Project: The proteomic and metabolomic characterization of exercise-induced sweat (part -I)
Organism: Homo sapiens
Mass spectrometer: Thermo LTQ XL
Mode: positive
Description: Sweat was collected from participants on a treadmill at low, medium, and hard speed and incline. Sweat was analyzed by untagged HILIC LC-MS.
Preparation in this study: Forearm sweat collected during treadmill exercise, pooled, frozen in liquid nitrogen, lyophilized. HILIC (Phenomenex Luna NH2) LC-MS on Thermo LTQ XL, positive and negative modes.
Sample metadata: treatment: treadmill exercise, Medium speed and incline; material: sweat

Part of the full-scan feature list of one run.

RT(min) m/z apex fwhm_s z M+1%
13.18 87.091 2.1e5 1 - -
13.20 122.084 2.3e5 13 - -
13.20 105.042 1.6e5 2 - -
13.23 124.087 1.7e5 6 - -
13.23 75.100 1.4e5 4 - -
13.24 70.065 1.4e5 6 - -
13.24 186.867 1.8e5 1 - -
13.24 79.989 1.7e5 2 - -
13.25 87.091 1.3e5 2 - -
13.29 118.086 1.6e5 2 - -
13.31 186.890 1.6e5 1 - -
13.33 70.065 1.7e5 3 - -
13.34 251.185 1.4e5 3 - -
13.37 75.099 1.6e5 2 - -
13.37 79.989 1.7e5 3 - -
13.39 186.877 2.2e5 4 - -
13.40 195.123 2.1e5 10 - -
13.41 186.867 1.7e5 2 - -
13.42 79.990 1.4e5 1 - -
13.44 122.084 2.0e5 8 - -
13.45 124.086 2.0e5 5 - -
13.46 186.884 1.8e5 2 - -
13.48 75.100 1.3e5 2 - -
13.49 90.091 1.6e5 2 - -
13.53 139.119 1.3e5 2 - -
13.54 79.990 1.7e5 5 - -
13.55 75.100 1.7e5 4 - -
13.57 251.185 1.4e5 2 - -
13.58 70.065 1.3e5 2 - -
13.60 122.084 1.5e5 4 - -
13.60 73.076 1.3e5 2 - -
13.61 186.860 1.5e5 2 - -
13.63 79.989 1.6e5 7 - -
13.66 87.091 1.5e5 1 - -
13.66 186.871 1.5e5 1 - -
13.67 75.100 1.5e5 6 - -
13.69 186.869 1.4e5 2 - -
13.69 124.087 1.8e5 18 - -
13.71 122.084 1.5e5 5 - -
13.71 195.122 1.3e5 5 - -
